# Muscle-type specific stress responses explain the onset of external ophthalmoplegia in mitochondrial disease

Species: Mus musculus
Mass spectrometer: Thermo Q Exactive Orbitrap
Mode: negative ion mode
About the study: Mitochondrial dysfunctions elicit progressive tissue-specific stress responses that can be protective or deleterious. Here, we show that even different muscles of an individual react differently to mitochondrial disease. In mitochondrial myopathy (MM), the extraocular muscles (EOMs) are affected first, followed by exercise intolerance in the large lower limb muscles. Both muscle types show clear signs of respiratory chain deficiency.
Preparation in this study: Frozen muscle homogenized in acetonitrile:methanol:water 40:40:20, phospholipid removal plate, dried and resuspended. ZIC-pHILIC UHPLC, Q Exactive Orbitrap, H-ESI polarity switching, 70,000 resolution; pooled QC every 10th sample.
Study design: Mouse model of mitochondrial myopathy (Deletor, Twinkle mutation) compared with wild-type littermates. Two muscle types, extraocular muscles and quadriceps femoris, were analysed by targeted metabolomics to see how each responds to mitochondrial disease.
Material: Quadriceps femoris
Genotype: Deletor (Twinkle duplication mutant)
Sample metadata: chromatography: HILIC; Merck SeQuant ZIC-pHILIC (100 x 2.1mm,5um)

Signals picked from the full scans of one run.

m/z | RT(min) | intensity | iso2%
184.002 | 10.42 | 1.7e6 | -
78.959 | 10.42 | 8.9e5 | -
73.030 | 10.42 | 2.2e5 | -
110.986 | 10.44 | 2.1e6 | -
96.970 | 10.44 | 9.0e5 | -
244.059 | 10.44 | 8.2e5 | -
62.013 | 10.44 | 4.9e5 | -
101.061 | 10.44 | 3.1e5 | -
128.036 | 10.46 | 2.2e6 | -
225.109 | 10.46 | 1.1e6 | -
410.109 | 10.46 | 8.1e5 | -
337.092 | 10.46 | 5.4e5 | -
489.162 | 10.48 | 2.1e6 | -
154.062 | 10.48 | 1.8e6 | -
350.115 | 10.48 | 1.7e6 | -
181.110 | 10.48 | 1.6e6 | -
372.153 | 10.48 | 1.0e6 | -
325.056 | 10.48 | 7.5e5 | -
59.997 | 10.48 | 3.4e5 | -
226.097 | 10.49 | 3.0e6 | -
102.057 | 10.49 | 5.4e5 | -
56.276 | 10.49 | 2.8e5 | -
60.997 | 10.51 | 2.0e6 | -
60.997 | 10.51 | 1.5e6 | -
440.156 | 10.51 | 8.3e5 | -
214.049 | 10.53 | 2.9e6 | -
225.085 | 10.53 | 5.5e5 | -
110.072 | 10.53 | 4.9e5 | -
256.236 | 10.57 | 4.5e5 | -
89.028 | 10.57 | 4.1e5 | -
72.970 | 10.57 | 3.1e5 | -
104.036 | 10.59 | 4.0e6 | -
160.062 | 10.61 | 5.6e5 | -
175.061 | 10.61 | 5.0e5 | -
72.009 | 10.63 | 4.5e5 | -
60.010 | 10.63 | 4.2e5 | -
74.025 | 10.65 | 3.3e6 | -
103.041 | 10.65 | 3.0e5 | -
104.036 | 10.67 | 8.0e6 | -
130.051 | 10.69 | 1.0e6 | -
143.108 | 10.69 | 3.1e5 | -
117.020 | 10.71 | 1.1e6 | -
169.986 | 10.71 | 6.6e5 | -
115.004 | 10.71 | 4.3e5 | -
145.014 | 10.71 | 4.0e5 | -
474.147 | 10.73 | 1.9e6 | -
73.030 | 10.73 | 7.0e5 | -
165.041 | 10.73 | 3.6e5 | -
131.035 | 10.75 | 2.5e6 | -
487.100 | 10.75 | 2.0e6 | -
61.988 | 10.75 | 1.0e6 | -
61.005 | 10.77 | 8.1e6 | -
191.020 | 10.77 | 2.8e6 | -
558.066 | 10.77 | 1.0e6 | -
60.021 | 10.77 | 4.3e5 | -
60.996 | 10.79 | 4.1e6 | -
423.092 | 10.79 | 3.2e6 | -
209.031 | 10.79 | 1.2e6 | -
131.083 | 10.80 | 4.6e6 | -
216.099 | 10.80 | 1.2e6 | -
256.071 | 10.80 | 9.2e5 | -
273.002 | 10.80 | 5.2e5 | -
222.924 | 10.80 | 5.0e5 | -
158.952 | 10.80 | 4.3e5 | -
115.040 | 10.80 | 2.9e5 | -
162.957 | 10.82 | 4.2e6 | -
171.007 | 10.82 | 4.1e6 | -
78.959 | 10.82 | 1.6e6 | -
224.024 | 10.82 | 7.3e5 | -
505.073 | 10.82 | 6.4e5 | -
101.061 | 10.82 | 2.9e5 | -
91.668 | 10.82 | 1.7e5 | -
59.014 | 10.84 | 2.9e6 | -
94.981 | 10.84 | 1.6e6 | -
516.205 | 10.84 | 5.1e5 | -
229.083 | 10.84 | 3.2e5 | -
60.998 | 10.86 | 1.9e6 | -
310.994 | 10.86 | 4.9e5 | -
302.534 | 10.86 | 4.2e5 | -
239.115 | 10.86 | 4.1e5 | -
161.046 | 10.88 | 7.0e6 | -
60.981 | 10.88 | 3.9e6 | -
74.025 | 10.88 | 2.0e6 | -
571.130 | 10.88 | 6.1e5 | -
211.002 | 10.88 | 5.8e5 | -
268.086 | 10.88 | 5.5e5 | -
300.049 | 10.88 | 5.1e5 | -
203.068 | 10.88 | 2.6e5 | -
405.011 | 10.90 | 6.4e5 | -
113.025 | 10.90 | 4.2e5 | -
83.014 | 10.90 | 3.1e5 | -
87.046 | 10.90 | 2.2e5 | -
323.029 | 10.92 | 8.4e6 | -
606.075 | 10.92 | 1.4e6 | -
134.047 | 10.92 | 6.5e5 | -
119.035 | 10.92 | 4.2e5 | -
180.060 | 10.92 | 2.9e5 | -
166.029 | 10.94 | 1.4e6 | -
281.088 | 10.94 | 1.1e6 | -
313.045 | 10.94 | 8.2e5 | -
357.104 | 10.94 | 5.1e5 | -
135.030 | 10.94 | 4.5e5 | -
101.025 | 10.96 | 1.5e6 | -
683.229 | 10.96 | 7.7e5 | -
263.077 | 10.96 | 7.4e5 | -
665.147 | 10.96 | 5.7e5 | -
60.988 | 10.98 | 1.9e6 | -
143.035 | 10.98 | 8.6e5 | -
71.014 | 10.98 | 5.7e5 | -
89.028 | 10.98 | 4.8e5 | -
74.994 | 10.98 | 4.4e5 | -
61.006 | 11.00 | 6.4e6 | -
179.056 | 11.00 | 2.7e6 | -
221.067 | 11.00 | 2.2e6 | -
103.041 | 11.00 | 3.1e5 | -
117.020 | 11.02 | 7.5e6 | -
87.009 | 11.04 | 9.3e5 | -
689.160 | 11.06 | 2.2e6 | -
135.066 | 11.06 | 3.8e5 | -
85.030 | 11.06 | 3.3e5 | -
129.020 | 11.08 | 1.8e6 | -
384.996 | 11.08 | 6.2e5 | -
175.025 | 11.08 | 4.9e5 | -
118.023 | 11.08 | 4.8e5 | -
73.030 | 11.10 | 1.0e6 | -
347.018 | 11.14 | 1.6e6 | -
774.074 | 11.14 | 7.7e5 | -
77.346 | 11.14 | 4.5e5 | -
60.980 | 11.17 | 8.5e6 | -
267.074 | 11.17 | 6.2e6 | -
78.959 | 11.17 | 3.7e6 | -
77.235 | 11.17 | 2.3e6 | -
135.031 | 11.17 | 2.2e6 | -
133.014 | 11.17 | 1.3e6 | -
77.233 | 11.17 | 9.0e5 | -
138.980 | 11.17 | 6.3e5 | -
459.032 | 11.19 | 2.7e6 | -
426.023 | 11.19 | 2.2e6 | -
173.515 | 11.19 | 9.4e5 | -
64.120 | 11.19 | 4.3e5 | -
86.762 | 11.19 | 4.1e5 | -
115.907 | 11.19 | 3.3e5 | -
347.058 | 11.21 | 1.9e6 | -
239.035 | 11.21 | 6.6e5 | -
346.872 | 11.21 | 5.8e5 | -
387.020 | 11.21 | 5.2e5 | -
488.059 | 11.25 | 1.0e6 | -
62.013 | 11.25 | 3.7e5 | -
347.216 | 11.25 | 3.4e5 | -
140.012 | 11.27 | 3.1e6 | -
74.994 | 11.27 | 4.1e5 | -
177.041 | 11.27 | 3.4e5 | -
80.975 | 11.27 | 3.1e5 | -
209.031 | 11.29 | 4.3e5 | -
228.028 | 11.31 | 4.2e5 | -
157.124 | 11.31 | 3.2e5 | -
145.014 | 11.33 | 2.1e6 | -
322.045 | 11.33 | 1.8e6 | -
60.980 | 11.35 | 8.7e6 | -
445.017 | 11.35 | 8.2e6 | -
503.162 | 11.35 | 3.1e6 | -
101.025 | 11.35 | 6.5e5 | -
89.003 | 11.35 | 3.5e5 | -
326.989 | 11.37 | 3.6e6 | -
103.004 | 11.37 | 3.5e6 | -
542.994 | 11.37 | 2.0e6 | -
341.110 | 11.37 | 5.8e5 | -
420.022 | 11.37 | 4.8e5 | -
135.066 | 11.37 | 3.4e5 | -
237.989 | 11.37 | 3.2e5 | -
424.966 | 11.39 | 1.1e6 | -
640.973 | 11.39 | 6.6e5 | -
738.951 | 11.41 | 3.5e5 | -
89.027 | 11.41 | 3.1e5 | -
392.905 | 11.43 | 5.9e5 | -
85.030 | 11.43 | 3.2e5 | -
294.928 | 11.45 | 1.2e6 | -
187.002 | 11.45 | 6.9e5 | -
797.097 | 11.45 | 6.8e5 | -
174.947 | 11.45 | 5.3e5 | -
259.023 | 11.45 | 3.9e5 | -
586.855 | 11.47 | 2.2e6 | -
699.119 | 11.47 | 1.5e6 | -
178.940 | 11.47 | 7.5e5 | -
61.031 | 11.47 | 4.0e5 | -
136.950 | 11.47 | 2.7e5 | -
216.929 | 11.47 | 2.6e5 | -
488.877 | 11.49 | 4.0e6 | -
80.965 | 11.49 | 3.2e5 | -
115.004 | 11.51 | 4.6e6 | -
601.140 | 11.51 | 3.0e6 | -
61.044 | 11.51 | 8.8e5 | -
59.997 | 11.51 | 4.1e5 | -
254.913 | 11.51 | 3.1e5 | -
98.974 | 11.53 | 1.8e6 | -
96.974 | 11.53 | 1.0e6 | -
96.995 | 11.53 | 9.0e5 | -
194.956 | 11.53 | 7.9e5 | -
684.835 | 11.53 | 6.9e5 | -
445.054 | 11.55 | 3.3e5 | -
